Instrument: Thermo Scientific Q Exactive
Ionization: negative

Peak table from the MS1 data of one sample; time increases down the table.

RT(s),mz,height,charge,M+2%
164,305.124,7.4e5,-,-
164,309.092,6.6e5,-,-
164,226.007,5.8e5,-,-
164,333.120,5.6e5,-,-
164,332.180,4.4e5,-,-
164,321.111,8.5e5,-,-
164,279.064,5.0e5,-,-
164,277.093,4.6e5,-,-
164,244.163,8.3e5,-,-
164,379.153,4.9e5,-,-
164,353.137,4.9e5,-,-
165,136.892,8.3e5,-,-
165,173.118,7.9e5,-,-
165,230.111,6.1e5,-,-
165,217.003,5.7e5,-,-
165,316.185,5.1e5,-,-
165,123.902,4.2e5,-,-
166,111.009,4.1e5,-,-
166,300.117,3.2e5,-,-
166,291.109,3.8e5,-,-
166,392.156,5.1e5,-,-
166,299.077,4.0e5,-,-
166,388.999,3.6e5,-,-
166,272.159,2.7e5,-,-
166,309.075,2.5e5,-,-
167,161.045,6.8e5,-,-
167,227.202,5.0e5,-,-
167,146.054,4.4e5,-,-
167,237.041,3.9e5,-,-
167,260.086,3.5e5,-,-
167,284.122,3.0e5,-,-
167,255.051,2.7e5,-,-
167,76.970,2.6e5,-,-
168,98.967,6.1e5,-,-
168,128.043,4.8e5,-,-
168,205.072,3.6e5,-,-
168,408.151,2.8e5,-,-
168,181.014,2.6e5,-,-
168,181.009,5.2e5,-,-
168,208.935,3.7e5,-,-
168,134.047,3.5e5,-,-
169,177.040,3.5e5,-,-
169,105.989,2.8e5,-,-
169,223.020,2.0e5,-,-
169,214.080,5.1e5,-,-
169,95.025,2.9e5,-,-
169,98.025,2.7e5,-,-
169,336.094,2.2e5,-,-
170,189.077,7.6e5,-,-
170,137.024,3.4e5,-,-
170,131.035,3.4e5,-,-
170,117.019,2.8e5,-,-
170,150.056,2.8e5,-,-
170,218.075,2.5e5,-,-
170,309.075,2.4e5,-,-
170,281.080,2.4e5,-,-
170,263.114,2.2e5,-,-
170,127.004,3.4e5,-,-
170,242.075,2.2e5,-,-
170,179.035,2.1e5,-,-
170,344.143,2.1e5,-,-
170,232.091,7.9e5,-,-
170,156.991,4.9e5,-,-
170,116.929,4.1e5,-,-
170,133.051,2.8e5,-,-
170,147.066,2.2e5,-,-
170,155.035,6.9e5,-,-
170,116.072,5.1e5,-,-
171,243.051,4.5e5,-,-
171,120.038,3.1e5,-,-
171,286.101,2.2e5,-,-
171,135.971,2.1e5,-,-
171,126.064,1.9e5,-,-
171,237.113,1.9e5,-,-
171,130.087,7.5e5,-,-
171,227.056,6.7e5,-,-
171,170.054,2.2e5,-,-
171,137.036,2.2e5,-,-
172,116.972,3.7e5,-,-
172,115.004,4.5e5,-,-
173,191.056,2.3e5,-,-
173,301.006,1.9e5,-,-
173,121.031,3.2e5,-,-
173,221.045,2.3e5,-,-
173,127.004,3.9e5,-,-
173,128.080,2.5e5,-,-
173,273.062,2.2e5,-,-
174,223.020,2.0e5,-,-
174,376.170,1.7e5,-,-
174,339.181,2.1e5,-,-
174,344.143,2.0e5,-,-
174,265.108,1.9e5,-,-
174,189.113,2.0e5,-,-
174,219.175,1.9e5,-,-
175,317.088,2.1e5,-,-
175,394.136,1.8e5,-,-
176,158.054,5.4e5,-,-
176,655.552,3.1e5,-,-
176,242.148,2.5e5,-,-
176,191.108,2.4e5,-,-
176,200.065,2.1e5,-,-
176,434.266,2.1e5,-,-
176,420.297,2.9e5,-,-
176,376.279,2.6e5,-,-
176,188.101,2.6e5,-,-
176,471.223,2.2e5,-,-
176,355.213,1.7e5,-,-
176,302.169,2.3e5,-,-
176,325.202,1.8e5,-,-
177,201.041,8.1e5,-,-
177,373.224,2.7e5,-,-
177,445.172,2.4e5,-,-
177,279.124,2.2e5,-,-
177,214.992,2.0e5,-,-
177,295.059,1.8e5,-,-
177,91.022,2.6e5,-,-
177,198.085,2.4e5,-,-
177,150.056,1.9e5,-,-
177,457.245,1.9e5,-,-
177,175.061,8.1e5,-,-
177,213.041,4.1e5,-,-
177,347.208,2.5e5,-,-
177,218.075,2.2e5,-,-
177,323.114,2.1e5,-,-
177,283.192,2.0e5,-,-
177,390.047,1.8e5,-,-
178,172.958,4.8e5,-,-
178,237.077,4.7e5,-,-
178,253.072,3.9e5,-,-
178,135.082,3.5e5,-,-
178,230.075,2.5e5,-,-
178,322.114,2.5e5,-,-
178,301.006,2.3e5,-,-
178,389.053,5.4e5,-,-
178,417.057,3.0e5,-,-
178,181.051,2.5e5,-,-
178,379.153,1.9e5,-,-
178,265.108,1.8e5,-,-
178,389.536,7.9e5,1,-
178,417.595,4.4e5,-,-
178,115.921,3.7e5,-,-
178,329.270,2.9e5,-,-
178,388.995,2.2e5,-,-
178,348.129,2.0e5,-,-
178,226.007,2.0e5,-,-
179,350.110,6.0e5,-,-
179,179.012,4.9e5,-,-
179,288.153,2.6e5,-,-
179,323.150,2.6e5,-,-
179,167.108,2.3e5,-,-
179,304.112,2.2e5,-,-
179,169.123,1.9e5,-,-
179,256.091,4.6e5,-,-
179,374.191,2.7e5,-,-
179,459.188,2.3e5,-,-
179,149.061,3.7e5,-,-
179,315.075,3.1e5,-,-
179,336.094,3.0e5,-,-
179,397.186,2.0e5,-,-
180,214.117,2.6e5,-,-
180,95.980,2.2e5,-,-
180,82.954,2.2e5,-,-
180,309.075,2.1e5,-,-
180,237.113,1.9e5,-,-
180,193.051,3.2e5,-,-
180,197.045,2.9e5,-,-
180,225.025,2.7e5,-,-
180,434.266,1.9e5,-,-
180,133.051,1.9e5,-,-
181,417.050,4.3e5,-,-
181,273.062,2.7e5,-,-
181,300.026,2.3e5,-,-
181,136.991,2.2e5,-,-
181,265.108,2.1e5,-,-
181,278.995,2.0e5,-,-
181,391.162,1.9e5,-,-
181,108.996,5.3e5,-,-
181,130.944,2.5e5,-,-
181,358.159,2.1e5,-,-
181,269.212,2.0e5,-,-
181,202.117,1.8e5,-,-
181,138.020,5.6e5,-,-
181,228.132,2.8e5,-,-
182,274.101,6.1e5,-,-
182,169.017,6.0e5,-,-
182,404.311,2.5e5,-,-
182,349.151,2.3e5,-,-
182,272.159,2.1e5,-,-
182,389.542,5.6e5,-,-
182,335.171,2.1e5,-,-
182,181.051,2.0e5,-,-
182,389.041,6.7e5,-,-
182,200.065,2.3e5,-,-
182,385.223,1.8e5,-,-
183,336.130,2.7e5,-,-
183,447.187,2.3e5,-,-
183,322.078,2.3e5,-,-
183,406.135,2.0e5,-,-
183,161.082,2.5e5,-,-
183,344.143,2.1e5,-,-
